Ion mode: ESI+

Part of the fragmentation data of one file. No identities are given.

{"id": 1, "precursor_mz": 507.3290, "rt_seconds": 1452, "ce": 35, "peaks": [[381.170, 999], [243.126, 384], [421.235, 346], [171.066, 223], [287.155, 196], [243.110, 174], [259.122, 134], [155.070, 129], [287.134, 100], [199.098, 82], [435.251, 75], [259.104, 66], [381.150, 66], [215.094, 59], [227.131, 49], [435.214, 43], [183.103, 41], [422.241, 37], [199.087, 32], [382.205, 29], [463.320, 28], [215.081, 22], [421.199, 22], [227.117, 19], [422.204, 16], [449.267, 15], [463.279, 14], [271.158, 11]]}

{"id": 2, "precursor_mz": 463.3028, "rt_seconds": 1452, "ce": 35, "peaks": [[337.147, 999], [199.098, 233], [215.094, 152], [243.126, 141], [199.087, 92], [377.207, 85], [243.111, 65], [215.081, 63], [338.176, 52], [377.175, 49], [171.066, 36], [127.038, 34], [391.223, 31], [338.150, 30], [155.071, 27], [378.213, 25], [391.191, 14], [156.078, 12], [419.240, 11], [378.182, 10]]}

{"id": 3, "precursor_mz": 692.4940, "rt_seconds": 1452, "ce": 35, "peaks": [[675.426, 999], [676.504, 244], [676.430, 168], [535.334, 139], [305.256, 126], [535.282, 92], [305.234, 89], [349.285, 79], [631.470, 61], [587.442, 47], [349.257, 45], [631.404, 43], [587.382, 31], [261.228, 31], [309.200, 28], [331.273, 24], [353.228, 21], [235.139, 21], [265.171, 20], [536.337, 20], [543.412, 18], [287.245, 17], [279.166, 17], [306.259, 16], [299.194, 16], [261.211, 15], [674.407, 13], [255.165, 13]]}

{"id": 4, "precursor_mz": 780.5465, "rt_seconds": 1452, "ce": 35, "peaks": [[763.470, 999], [764.563, 255], [305.256, 234], [764.474, 176], [305.234, 123], [349.285, 121], [623.393, 112], [763.411, 86], [719.530, 76], [623.327, 76], [349.257, 70], [261.228, 63], [719.449, 53], [675.501, 51], [353.228, 41], [309.200, 41], [675.427, 35], [331.273, 34], [261.211, 31], [299.194, 28], [265.171, 24], [306.260, 23], [343.222, 23], [287.245, 22], [279.166, 22], [397.257, 22], [235.138, 22], [441.285, 21]]}

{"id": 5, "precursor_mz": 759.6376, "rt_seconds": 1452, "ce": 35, "peaks": [[617.426, 999], [741.626, 645], [299.062, 457], [743.566, 443], [635.537, 440], [547.332, 414], [504.108, 248], [591.358, 231], [300.062, 228], [715.372, 208], [430.090, 175], [429.089, 159], [281.051, 157], [505.106, 156], [742.630, 154], [359.029, 148], [503.108, 147], [283.263, 134], [416.037, 125], [491.286, 120], [360.029, 100], [415.037, 99], [301.059, 95], [266.999, 86], [291.232, 83], [284.267, 76], [716.374, 71], [355.070, 70]]}

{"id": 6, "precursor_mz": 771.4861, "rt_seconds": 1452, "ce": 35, "peaks": [[771.423, 999]]}

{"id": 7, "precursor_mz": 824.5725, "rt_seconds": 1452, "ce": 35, "peaks": [[807.589, 999], [305.256, 180], [808.593, 157], [808.495, 112], [305.234, 96], [667.422, 83], [349.285, 73], [667.350, 56], [763.560, 53], [807.493, 50], [349.257, 43], [261.228, 42], [763.471, 40], [719.529, 35], [353.228, 34], [309.200, 33], [397.257, 29], [331.273, 27], [719.450, 19], [543.410, 18], [309.177, 17], [299.193, 16], [261.211, 12], [807.663, 11], [287.243, 11], [306.259, 10], [265.170, 10]]}

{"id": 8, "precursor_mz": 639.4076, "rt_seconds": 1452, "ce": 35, "peaks": [[553.248, 999]]}

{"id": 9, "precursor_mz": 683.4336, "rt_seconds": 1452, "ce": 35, "peaks": [[597.288, 999], [597.296, 810]]}

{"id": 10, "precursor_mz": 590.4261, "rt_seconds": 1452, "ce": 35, "peaks": [[447.276, 999], [291.240, 625], [291.219, 321], [335.268, 276], [529.396, 176], [485.367, 154], [335.243, 152], [448.280, 148], [529.344, 114], [485.321, 104], [448.240, 96], [235.139, 87], [447.236, 87], [255.165, 82], [292.243, 81], [359.218, 74], [221.143, 60], [467.354, 60], [317.257, 60], [323.195, 53], [279.166, 46], [247.211, 45], [403.246, 45], [530.398, 43], [265.171, 41], [255.148, 41], [283.183, 38], [336.272, 38]]}

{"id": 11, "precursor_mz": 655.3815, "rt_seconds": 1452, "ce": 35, "peaks": [[569.296, 999], [637.423, 517], [569.241, 456], [529.395, 151], [570.302, 121], [178.217, 98], [391.185, 81], [584.323, 75], [178.231, 56], [637.352, 43], [437.792, 30], [637.363, 29]]}

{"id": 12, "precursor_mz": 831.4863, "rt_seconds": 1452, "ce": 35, "peaks": [[745.416, 999], [745.330, 780]]}
